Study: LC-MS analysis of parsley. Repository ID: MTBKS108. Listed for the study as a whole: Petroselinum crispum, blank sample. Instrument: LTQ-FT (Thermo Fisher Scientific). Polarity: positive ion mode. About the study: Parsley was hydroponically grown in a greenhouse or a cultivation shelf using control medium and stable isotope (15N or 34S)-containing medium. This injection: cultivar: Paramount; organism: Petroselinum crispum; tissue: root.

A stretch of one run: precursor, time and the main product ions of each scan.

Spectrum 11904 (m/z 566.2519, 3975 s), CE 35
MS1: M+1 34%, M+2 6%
peakList = [(548.294, 999), (522.368, 54), (491.401, 83), (473.368, 194), (437.223, 177), (433.055, 55), (419.304, 287), (404.405, 220), (401.287, 209), (324.071, 177), (316.308, 76), (306.146, 291), (275.281, 84), (274.188, 69), (273.138, 99), (272.134, 98), (271.109, 172), (179.130, 80)]

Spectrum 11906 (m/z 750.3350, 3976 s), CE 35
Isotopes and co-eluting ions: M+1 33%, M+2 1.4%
peakList = [(732.442, 26), (621.347, 112), (603.414, 999), (586.449, 15), (508.197, 19), (475.360, 61), (457.362, 13), (379.268, 34), (276.055, 25)]

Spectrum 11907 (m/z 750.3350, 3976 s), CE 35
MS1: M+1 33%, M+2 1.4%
peakList = [(733.474, 20), (732.430, 27), (622.437, 39), (621.346, 140), (604.407, 336), (603.398, 999), (586.333, 19), (508.280, 23), (476.419, 17), (475.351, 64), (457.356, 13), (379.285, 41), (362.221, 13), (276.153, 31)]

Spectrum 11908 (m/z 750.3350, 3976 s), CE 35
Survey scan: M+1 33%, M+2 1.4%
peakList = [(734.422, 17), (733.461, 35), (623.446, 23), (622.327, 150), (621.343, 28), (605.418, 214), (604.456, 999), (603.618, 274), (587.473, 21), (586.401, 15), (509.312, 19), (477.462, 12), (476.367, 54), (475.353, 25), (380.304, 23), (379.234, 25), (277.152, 11), (276.155, 22)]

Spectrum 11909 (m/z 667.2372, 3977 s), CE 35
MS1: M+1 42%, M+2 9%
peakList = [(649.570, 843), (648.833, 999), (626.356, 296), (617.324, 342), (592.464, 184), (576.939, 220), (573.307, 198), (561.060, 166), (543.795, 228), (538.432, 291), (535.563, 191), (505.328, 735), (496.309, 197), (425.119, 180), (416.973, 166), (360.220, 344), (308.092, 599), (291.207, 175)]

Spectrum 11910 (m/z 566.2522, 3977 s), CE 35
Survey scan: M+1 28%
peakList = [(548.304, 999), (491.253, 69), (473.331, 122), (437.327, 201), (436.414, 69), (433.188, 68), (419.282, 352), (404.372, 168), (401.287, 208), (324.061, 248), (316.302, 95), (306.155, 438), (288.034, 83), (275.109, 88), (273.192, 79), (272.125, 75), (271.177, 172), (176.964, 115)]

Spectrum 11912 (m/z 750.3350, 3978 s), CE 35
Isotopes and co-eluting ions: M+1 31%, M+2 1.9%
peakList = [(732.416, 35), (621.372, 116), (603.423, 999), (586.386, 23), (508.245, 21), (475.504, 61), (379.209, 31), (362.104, 10), (276.195, 22)]

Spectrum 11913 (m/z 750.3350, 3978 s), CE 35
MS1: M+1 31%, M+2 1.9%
peakList = [(733.422, 23), (732.392, 32), (622.356, 38), (621.330, 150), (604.415, 319), (603.438, 999), (586.473, 24), (508.322, 24), (476.499, 16), (475.416, 58), (474.786, 12), (457.372, 12), (379.195, 41), (276.288, 22)]

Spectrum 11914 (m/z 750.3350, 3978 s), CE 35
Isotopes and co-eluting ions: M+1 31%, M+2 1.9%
peakList = [(734.436, 20), (733.413, 44), (623.343, 31), (622.356, 135), (621.485, 31), (605.408, 254), (604.454, 999), (603.678, 285), (587.432, 21), (586.453, 12), (509.322, 20), (508.297, 14), (476.356, 54), (475.414, 29), (380.202, 20), (379.193, 27), (362.202, 10), (276.148, 24)]

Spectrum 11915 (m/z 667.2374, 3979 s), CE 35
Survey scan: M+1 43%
peakList = [(649.270, 999), (648.273, 836), (645.795, 351), (623.214, 356), (621.495, 382), (606.194, 461), (600.393, 492), (592.553, 391), (553.155, 274), (545.286, 255), (506.350, 350), (505.107, 441), (481.518, 377), (472.276, 290), (415.416, 272), (316.267, 229), (308.257, 845), (303.234, 302)]

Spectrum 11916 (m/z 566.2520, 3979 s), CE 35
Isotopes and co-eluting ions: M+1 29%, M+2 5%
peakList = [(548.340, 999), (547.676, 78), (520.262, 87), (491.291, 77), (473.388, 131), (437.342, 190), (436.469, 75), (419.267, 322), (404.390, 125), (401.280, 198), (324.175, 436), (316.228, 98), (306.036, 642), (288.215, 78), (274.184, 75), (272.128, 88), (271.095, 109), (177.082, 143)]

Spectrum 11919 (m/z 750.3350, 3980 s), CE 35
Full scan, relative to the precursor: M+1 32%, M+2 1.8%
peakList = [(733.398, 17), (732.465, 26), (622.355, 26), (621.365, 133), (604.407, 225), (603.446, 999), (586.487, 19), (508.314, 26), (476.425, 11), (475.402, 68), (379.223, 35), (276.171, 27)]

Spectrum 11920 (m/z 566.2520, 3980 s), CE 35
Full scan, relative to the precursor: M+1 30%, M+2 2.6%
peakList = [(548.288, 999), (522.382, 100), (491.340, 83), (473.317, 150), (437.281, 166), (433.167, 75), (419.237, 318), (404.375, 150), (401.275, 205), (324.057, 507), (316.249, 99), (306.105, 713), (288.134, 106), (275.244, 96), (273.148, 93), (272.099, 84), (271.074, 177), (177.074, 169)]

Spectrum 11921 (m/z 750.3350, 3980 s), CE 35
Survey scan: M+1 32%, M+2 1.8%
peakList = [(734.471, 17), (733.395, 36), (623.358, 31), (622.386, 132), (621.555, 41), (605.421, 285), (604.438, 999), (603.409, 188), (587.449, 14), (586.678, 15), (509.286, 19), (477.407, 14), (476.371, 63), (475.401, 28), (380.232, 20), (379.230, 26), (277.222, 12), (276.161, 21)]

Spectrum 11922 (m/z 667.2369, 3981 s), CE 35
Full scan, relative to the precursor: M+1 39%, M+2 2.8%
peakList = [(649.110, 999), (648.233, 656), (634.508, 340), (630.377, 181), (623.407, 199), (602.407, 185), (592.001, 208), (551.355, 140), (538.499, 249), (537.391, 213), (531.264, 207), (505.488, 399), (504.823, 172), (490.444, 163), (481.543, 157), (449.268, 184), (360.210, 192), (308.048, 316)]

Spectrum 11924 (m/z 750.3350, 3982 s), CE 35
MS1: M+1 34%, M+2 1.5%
peakList = [(732.498, 30), (621.350, 96), (603.411, 999), (586.380, 16), (508.254, 19), (475.364, 59), (457.338, 13), (379.189, 34), (276.182, 21)]

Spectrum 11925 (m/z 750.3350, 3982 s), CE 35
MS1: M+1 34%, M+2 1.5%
peakList = [(733.428, 19), (732.408, 32), (622.447, 30), (621.376, 140), (604.432, 273), (603.422, 999), (586.417, 18), (508.382, 22), (476.372, 15), (475.403, 68), (379.217, 35), (276.210, 29)]

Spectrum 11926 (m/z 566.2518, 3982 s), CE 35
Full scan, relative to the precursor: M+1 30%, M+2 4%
peakList = [(548.353, 999), (547.430, 75), (522.418, 151), (520.256, 96), (473.244, 122), (437.340, 106), (419.281, 292), (404.303, 143), (401.276, 169), (324.113, 619), (316.217, 85), (306.072, 883), (288.112, 124), (275.282, 107), (273.155, 62), (272.128, 64), (271.149, 127), (176.983, 216)]

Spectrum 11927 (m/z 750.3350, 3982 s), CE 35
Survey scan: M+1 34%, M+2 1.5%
peakList = [(734.497, 27), (733.418, 40), (623.391, 40), (622.382, 137), (621.587, 43), (605.413, 365), (604.475, 999), (603.609, 297), (587.521, 21), (586.372, 15), (509.324, 14), (508.303, 14), (477.437, 15), (476.363, 54), (475.379, 33), (380.183, 20), (379.216, 27), (276.156, 25)]

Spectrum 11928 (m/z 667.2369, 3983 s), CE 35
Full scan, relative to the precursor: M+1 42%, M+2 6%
peakList = [(658.263, 171), (649.628, 310), (648.494, 999), (631.457, 341), (628.674, 243), (602.790, 433), (591.190, 179), (578.942, 200), (571.206, 181), (565.376, 182), (537.473, 308), (517.041, 226), (505.206, 423), (501.876, 300), (461.220, 195), (360.304, 243), (337.325, 181), (308.166, 517)]

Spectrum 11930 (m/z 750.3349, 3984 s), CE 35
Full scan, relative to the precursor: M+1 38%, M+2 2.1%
peakList = [(732.354, 28), (621.350, 119), (603.413, 999), (586.410, 20), (585.457, 11), (508.339, 26), (475.354, 70), (457.359, 16), (379.295, 37), (276.188, 23)]

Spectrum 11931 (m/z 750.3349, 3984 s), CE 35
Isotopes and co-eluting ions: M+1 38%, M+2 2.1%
peakList = [(733.385, 20), (732.442, 26), (622.415, 29), (621.366, 135), (604.419, 242), (603.462, 999), (586.427, 18), (585.541, 11), (508.298, 22), (476.474, 12), (475.386, 70), (379.247, 36), (276.178, 28)]

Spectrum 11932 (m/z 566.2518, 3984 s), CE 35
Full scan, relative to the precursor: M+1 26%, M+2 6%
peakList = [(548.288, 999), (522.375, 231), (520.350, 78), (491.368, 89), (473.328, 118), (437.172, 157), (419.327, 244), (404.444, 135), (401.272, 164), (324.126, 663), (316.360, 58), (306.116, 975), (288.041, 136), (275.278, 78), (274.147, 51), (273.148, 81), (271.056, 101), (177.027, 229)]

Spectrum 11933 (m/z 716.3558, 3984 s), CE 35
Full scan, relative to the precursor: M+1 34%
peakList = [(698.479, 22), (641.501, 55), (587.356, 69), (569.472, 999), (551.456, 16), (512.472, 12), (484.373, 20), (466.315, 19), (409.413, 51)]

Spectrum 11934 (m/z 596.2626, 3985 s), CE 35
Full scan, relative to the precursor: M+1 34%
peakList = [(586.298, 10), (579.381, 11), (578.384, 70), (577.386, 14), (564.354, 999), (546.367, 13), (521.339, 76), (489.341, 163), (467.333, 135), (454.213, 11), (449.267, 35), (435.332, 467), (417.417, 11), (289.253, 11), (267.061, 33), (241.118, 11), (229.100, 12)]

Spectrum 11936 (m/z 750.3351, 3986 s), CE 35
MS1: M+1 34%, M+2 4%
peakList = [(733.385, 10), (732.417, 32), (621.374, 109), (604.304, 10), (603.406, 999), (586.450, 16), (508.345, 21), (475.346, 58), (474.698, 11), (457.319, 12), (379.329, 39), (362.205, 10), (276.183, 24)]

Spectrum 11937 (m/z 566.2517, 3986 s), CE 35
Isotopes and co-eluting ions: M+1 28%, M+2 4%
peakList = [(548.449, 862), (547.766, 190), (522.511, 270), (521.906, 119), (520.428, 86), (473.442, 104), (437.364, 122), (436.283, 80), (433.078, 76), (419.229, 310), (404.387, 128), (401.391, 137), (324.069, 764), (316.324, 97), (306.081, 999), (288.123, 183), (271.083, 110), (177.016, 231)]

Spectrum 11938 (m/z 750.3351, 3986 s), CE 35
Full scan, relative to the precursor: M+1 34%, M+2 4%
peakList = [(733.412, 25), (732.529, 39), (622.391, 35), (621.347, 151), (604.445, 389), (603.437, 999), (586.452, 14), (585.454, 10), (508.279, 25), (476.443, 19), (475.376, 64), (474.117, 10), (457.341, 14), (379.201, 37), (362.229, 11), (276.202, 31)]

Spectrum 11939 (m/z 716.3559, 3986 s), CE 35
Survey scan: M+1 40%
peakList = [(698.516, 12), (641.430, 44), (587.422, 84), (569.441, 999), (551.653, 15), (484.387, 19), (466.539, 19), (409.415, 45)]

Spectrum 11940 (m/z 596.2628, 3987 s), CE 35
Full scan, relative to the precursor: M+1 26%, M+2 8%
peakList = [(578.336, 81), (577.505, 14), (564.267, 999), (551.933, 11), (546.512, 18), (521.447, 71), (520.763, 23), (489.260, 183), (467.208, 136), (449.276, 25), (435.287, 515), (417.325, 16), (267.113, 28), (257.160, 13)]

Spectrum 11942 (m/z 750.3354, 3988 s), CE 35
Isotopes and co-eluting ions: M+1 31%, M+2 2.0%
peakList = [(732.481, 30), (621.304, 116), (603.426, 999), (586.420, 23), (585.408, 12), (508.235, 26), (475.427, 65), (457.256, 13), (379.210, 38), (276.210, 26)]

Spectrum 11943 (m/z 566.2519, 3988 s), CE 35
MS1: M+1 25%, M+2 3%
peakList = [(548.418, 888), (547.709, 92), (522.323, 317), (520.350, 105), (491.230, 73), (473.377, 120), (437.303, 107), (419.404, 213), (404.293, 111), (401.325, 176), (324.058, 721), (306.084, 999), (288.130, 150), (275.206, 59), (274.110, 53), (272.183, 60), (271.103, 77), (176.973, 189)]

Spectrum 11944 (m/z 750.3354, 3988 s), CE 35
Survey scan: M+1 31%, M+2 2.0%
peakList = [(733.312, 22), (732.461, 33), (622.355, 42), (621.340, 142), (604.417, 337), (603.401, 999), (586.406, 28), (508.404, 25), (476.462, 17), (475.294, 57), (379.182, 43), (362.137, 12), (276.227, 28)]

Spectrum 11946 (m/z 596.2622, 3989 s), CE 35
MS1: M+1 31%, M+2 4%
peakList = [(578.397, 58), (577.719, 21), (564.328, 999), (546.373, 15), (521.339, 68), (489.350, 176), (467.200, 150), (449.322, 24), (435.350, 505), (417.337, 11), (364.067, 11), (289.302, 12), (267.198, 30), (241.184, 17)]

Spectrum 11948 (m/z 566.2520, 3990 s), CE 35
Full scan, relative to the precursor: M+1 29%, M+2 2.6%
peakList = [(548.474, 738), (547.869, 181), (522.390, 364), (520.426, 65), (473.425, 95), (437.330, 163), (419.316, 185), (418.672, 79), (404.497, 83), (401.293, 150), (324.144, 698), (316.302, 85), (306.087, 999), (288.181, 145), (275.318, 63), (272.240, 71), (271.253, 104), (176.992, 250)]

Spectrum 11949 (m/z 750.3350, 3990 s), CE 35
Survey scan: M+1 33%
peakList = [(732.500, 24), (621.328, 99), (604.265, 13), (603.390, 999), (586.425, 19), (585.382, 13), (508.301, 26), (475.423, 62), (379.283, 38), (276.170, 23)]

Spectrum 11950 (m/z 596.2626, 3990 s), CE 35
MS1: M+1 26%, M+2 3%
peakList = [(578.338, 74), (564.276, 999), (546.427, 13), (521.321, 93), (489.263, 167), (467.281, 163), (449.256, 33), (435.272, 532), (417.213, 20), (360.020, 12), (267.130, 33), (241.111, 17), (239.120, 11)]

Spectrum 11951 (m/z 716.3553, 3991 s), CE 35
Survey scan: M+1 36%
peakList = [(698.575, 24), (641.511, 47), (587.381, 84), (569.440, 999), (551.495, 11), (484.343, 23), (466.454, 22), (441.243, 13), (409.291, 48)]

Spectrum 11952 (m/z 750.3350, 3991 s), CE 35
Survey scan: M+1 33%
peakList = [(733.486, 23), (732.587, 28), (622.380, 42), (621.305, 131), (604.514, 420), (603.421, 999), (586.384, 16), (508.365, 30), (476.433, 23), (475.372, 63), (379.328, 38), (362.280, 16), (276.117, 27)]

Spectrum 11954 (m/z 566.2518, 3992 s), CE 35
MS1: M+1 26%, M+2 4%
peakList = [(548.295, 874), (522.472, 334), (520.014, 58), (491.400, 64), (473.414, 99), (437.221, 153), (419.303, 263), (404.219, 125), (401.298, 164), (324.060, 730), (316.298, 72), (306.095, 999), (288.164, 148), (275.215, 49), (272.200, 69), (271.102, 97), (179.015, 57), (177.099, 195)]

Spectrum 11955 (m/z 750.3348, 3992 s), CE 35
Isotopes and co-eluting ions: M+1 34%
peakList = [(733.404, 11), (732.509, 39), (621.310, 102), (603.417, 999), (586.460, 12), (585.335, 15), (508.345, 21), (475.337, 78), (379.199, 27), (362.246, 11), (276.240, 28)]

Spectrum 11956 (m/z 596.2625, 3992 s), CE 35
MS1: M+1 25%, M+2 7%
peakList = [(578.319, 60), (577.407, 21), (564.263, 999), (521.295, 80), (489.220, 159), (467.192, 154), (449.340, 20), (435.346, 524), (364.249, 13), (289.312, 16), (267.046, 42), (257.126, 17), (241.108, 19), (239.119, 10)]

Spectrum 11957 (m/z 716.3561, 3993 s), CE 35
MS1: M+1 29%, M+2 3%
peakList = [(698.542, 17), (641.559, 55), (587.428, 78), (569.459, 999), (551.503, 13), (512.343, 14), (484.536, 16), (466.430, 18), (409.462, 49)]

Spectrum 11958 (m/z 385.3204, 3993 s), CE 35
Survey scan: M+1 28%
peakList = [(326.294, 999), (284.294, 33), (202.227, 10), (200.197, 23), (188.112, 147), (176.138, 58)]

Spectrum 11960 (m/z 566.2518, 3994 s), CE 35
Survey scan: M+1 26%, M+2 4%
peakList = [(548.265, 804), (522.385, 430), (491.393, 61), (473.275, 76), (437.326, 178), (436.303, 57), (419.288, 277), (404.258, 121), (401.255, 197), (324.023, 743), (316.290, 60), (306.066, 999), (288.234, 127), (275.246, 58), (274.176, 44), (271.130, 99), (179.121, 43), (177.014, 195)]

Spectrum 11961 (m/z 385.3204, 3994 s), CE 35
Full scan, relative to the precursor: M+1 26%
peakList = [(326.298, 999), (284.355, 30), (202.191, 11), (200.213, 25), (188.079, 136), (176.056, 60)]

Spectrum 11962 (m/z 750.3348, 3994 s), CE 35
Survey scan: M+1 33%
peakList = [(732.321, 40), (621.285, 111), (603.358, 999), (586.405, 12), (508.344, 24), (475.305, 53), (379.305, 29), (276.208, 32)]

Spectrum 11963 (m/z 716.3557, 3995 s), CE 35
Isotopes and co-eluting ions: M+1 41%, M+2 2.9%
peakList = [(698.463, 18), (697.628, 12), (641.510, 59), (587.330, 78), (569.445, 999), (551.441, 16), (512.383, 11), (484.233, 17), (466.391, 18), (409.484, 57)]

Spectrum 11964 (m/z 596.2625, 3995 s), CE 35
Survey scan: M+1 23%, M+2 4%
peakList = [(578.338, 83), (577.401, 21), (564.275, 999), (552.595, 13), (551.368, 12), (546.273, 14), (521.479, 90), (520.748, 24), (489.317, 188), (467.171, 166), (449.447, 20), (435.267, 599), (417.406, 15), (384.272, 14), (364.315, 13), (289.300, 31), (266.984, 40), (257.293, 15)]

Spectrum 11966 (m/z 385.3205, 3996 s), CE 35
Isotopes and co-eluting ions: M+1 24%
peakList = [(326.315, 999), (284.328, 30), (214.162, 11), (200.255, 20), (188.082, 151), (176.169, 60)]

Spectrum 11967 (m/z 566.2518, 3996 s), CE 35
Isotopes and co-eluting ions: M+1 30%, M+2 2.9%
peakList = [(548.301, 737), (522.320, 319), (520.200, 64), (491.379, 84), (473.238, 83), (437.300, 126), (436.501, 62), (419.261, 261), (404.311, 99), (401.318, 129), (324.028, 837), (316.299, 58), (306.129, 999), (288.086, 123), (275.168, 85), (274.180, 70), (271.091, 151), (176.953, 222)]

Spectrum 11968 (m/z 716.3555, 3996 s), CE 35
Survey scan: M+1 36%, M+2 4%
peakList = [(698.456, 17), (697.352, 11), (641.520, 45), (587.423, 88), (569.422, 999), (512.384, 11), (484.433, 17), (466.385, 13), (441.325, 11), (409.440, 55)]

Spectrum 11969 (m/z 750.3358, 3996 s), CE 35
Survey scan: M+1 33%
peakList = [(733.435, 10), (732.447, 42), (621.354, 137), (603.387, 999), (586.484, 20), (508.366, 20), (475.407, 59), (379.308, 43), (276.205, 29)]

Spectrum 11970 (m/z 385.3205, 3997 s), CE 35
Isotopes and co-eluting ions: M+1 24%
peakList = [(327.332, 296), (326.360, 999), (284.286, 28), (202.163, 12), (200.163, 23), (189.207, 26), (188.096, 158), (176.075, 63)]

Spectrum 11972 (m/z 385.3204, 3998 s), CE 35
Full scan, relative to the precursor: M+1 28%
peakList = [(326.302, 999), (284.295, 26), (202.204, 12), (200.107, 30), (188.079, 142), (176.041, 52)]

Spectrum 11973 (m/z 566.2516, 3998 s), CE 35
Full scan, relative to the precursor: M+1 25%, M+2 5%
peakList = [(548.278, 781), (522.471, 330), (491.349, 93), (473.338, 102), (437.343, 155), (419.382, 340), (404.393, 119), (401.346, 129), (324.146, 791), (316.241, 90), (306.140, 999), (288.189, 166), (275.263, 71), (274.235, 53), (273.191, 56), (272.097, 53), (271.073, 102), (177.053, 211)]

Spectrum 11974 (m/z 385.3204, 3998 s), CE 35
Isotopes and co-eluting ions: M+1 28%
peakList = [(327.323, 333), (326.383, 999), (284.292, 28), (202.180, 13), (200.228, 27), (189.194, 31), (188.103, 156), (176.114, 66)]

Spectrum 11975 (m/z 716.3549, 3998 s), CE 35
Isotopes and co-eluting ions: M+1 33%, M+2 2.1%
peakList = [(698.398, 19), (697.679, 10), (641.510, 49), (587.506, 76), (569.423, 999), (551.402, 12), (512.438, 14), (484.344, 22), (466.380, 21), (441.285, 14), (423.429, 12), (409.320, 58)]

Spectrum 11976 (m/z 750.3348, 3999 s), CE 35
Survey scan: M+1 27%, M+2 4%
peakList = [(732.556, 30), (621.278, 118), (603.380, 999), (586.387, 19), (508.349, 15), (475.442, 56), (457.399, 14), (379.197, 34), (276.153, 18)]

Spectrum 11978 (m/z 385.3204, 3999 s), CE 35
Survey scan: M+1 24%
peakList = [(326.296, 999), (284.272, 30), (202.129, 11), (200.195, 24), (188.176, 145), (176.069, 54)]

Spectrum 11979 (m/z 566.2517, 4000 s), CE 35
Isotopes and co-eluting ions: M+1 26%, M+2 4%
peakList = [(556.647, 49), (548.268, 765), (522.460, 323), (473.357, 105), (437.207, 111), (434.190, 52), (433.145, 51), (419.284, 272), (404.280, 135), (401.327, 103), (324.072, 721), (316.344, 71), (306.102, 999), (288.139, 186), (275.254, 50), (271.108, 119), (179.098, 67), (177.044, 225)]

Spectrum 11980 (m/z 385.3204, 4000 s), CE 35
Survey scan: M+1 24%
peakList = [(327.308, 411), (326.314, 999), (284.297, 26), (202.121, 15), (200.106, 28), (189.114, 32), (188.122, 170), (177.139, 14), (176.072, 68)]

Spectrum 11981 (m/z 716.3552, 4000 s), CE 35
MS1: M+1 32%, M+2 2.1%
peakList = [(698.500, 20), (641.471, 50), (587.398, 82), (569.456, 999), (512.427, 11), (484.312, 15), (466.474, 26), (441.267, 13), (409.380, 52)]

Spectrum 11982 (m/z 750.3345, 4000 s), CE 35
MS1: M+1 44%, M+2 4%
peakList = [(733.413, 12), (732.277, 41), (621.358, 110), (603.366, 999), (586.482, 19), (508.354, 18), (475.421, 65), (379.337, 30), (362.387, 14), (276.145, 28)]

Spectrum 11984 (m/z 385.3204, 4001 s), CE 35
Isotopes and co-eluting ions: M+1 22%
peakList = [(326.325, 999), (202.203, 16), (200.216, 33), (188.127, 155), (176.170, 56)]

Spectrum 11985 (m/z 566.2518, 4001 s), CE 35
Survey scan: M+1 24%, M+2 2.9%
peakList = [(548.340, 716), (547.589, 94), (522.391, 450), (491.317, 101), (473.409, 100), (437.282, 170), (419.318, 334), (418.689, 81), (404.342, 140), (401.291, 176), (324.072, 792), (316.261, 103), (306.173, 999), (288.188, 178), (275.341, 71), (272.134, 67), (271.106, 119), (177.037, 284)]

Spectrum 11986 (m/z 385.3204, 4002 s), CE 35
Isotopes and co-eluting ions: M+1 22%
peakList = [(327.299, 621), (326.344, 999), (284.252, 26), (214.106, 11), (202.203, 15), (201.182, 11), (200.173, 31), (189.205, 48), (188.078, 180), (177.123, 17), (176.074, 75)]

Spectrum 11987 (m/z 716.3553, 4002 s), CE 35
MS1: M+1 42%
peakList = [(698.539, 20), (697.700, 13), (641.406, 59), (587.399, 79), (569.441, 999), (512.459, 13), (484.396, 27), (466.446, 24), (409.364, 56)]

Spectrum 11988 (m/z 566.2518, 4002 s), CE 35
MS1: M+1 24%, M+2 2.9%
peakList = [(549.325, 356), (548.362, 999), (523.360, 179), (522.354, 527), (473.237, 106), (437.126, 212), (420.241, 153), (419.268, 501), (404.163, 115), (401.301, 220), (325.059, 95), (324.034, 753), (316.349, 87), (307.189, 151), (306.051, 883), (288.179, 130), (275.171, 90), (176.942, 153)]

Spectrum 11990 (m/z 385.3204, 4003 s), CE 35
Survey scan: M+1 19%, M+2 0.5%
peakList = [(326.308, 999), (284.294, 30), (202.083, 14), (200.071, 29), (188.063, 141), (176.098, 51)]

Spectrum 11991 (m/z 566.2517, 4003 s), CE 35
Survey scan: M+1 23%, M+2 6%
peakList = [(548.390, 628), (547.741, 123), (522.414, 576), (491.325, 84), (473.392, 122), (447.381, 68), (437.400, 100), (419.308, 454), (404.400, 142), (401.346, 173), (324.056, 671), (316.267, 86), (306.088, 999), (288.239, 139), (275.281, 88), (273.266, 67), (271.112, 113), (176.975, 219)]

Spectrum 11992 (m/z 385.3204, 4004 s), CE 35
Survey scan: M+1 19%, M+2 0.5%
peakList = [(327.292, 494), (326.314, 999), (284.286, 29), (202.113, 14), (200.140, 27), (189.134, 39), (188.115, 172), (177.073, 15), (176.086, 73)]

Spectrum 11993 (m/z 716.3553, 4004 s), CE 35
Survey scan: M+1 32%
peakList = [(698.562, 17), (697.625, 11), (641.429, 54), (587.435, 95), (569.443, 999), (512.520, 13), (484.304, 20), (466.399, 29), (441.216, 13), (409.418, 57)]

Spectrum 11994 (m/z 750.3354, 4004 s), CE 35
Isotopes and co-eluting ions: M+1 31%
peakList = [(732.358, 40), (621.402, 111), (603.403, 999), (586.617, 13), (585.332, 10), (508.353, 15), (490.262, 12), (475.368, 56), (457.509, 13), (379.178, 46), (276.138, 18)]
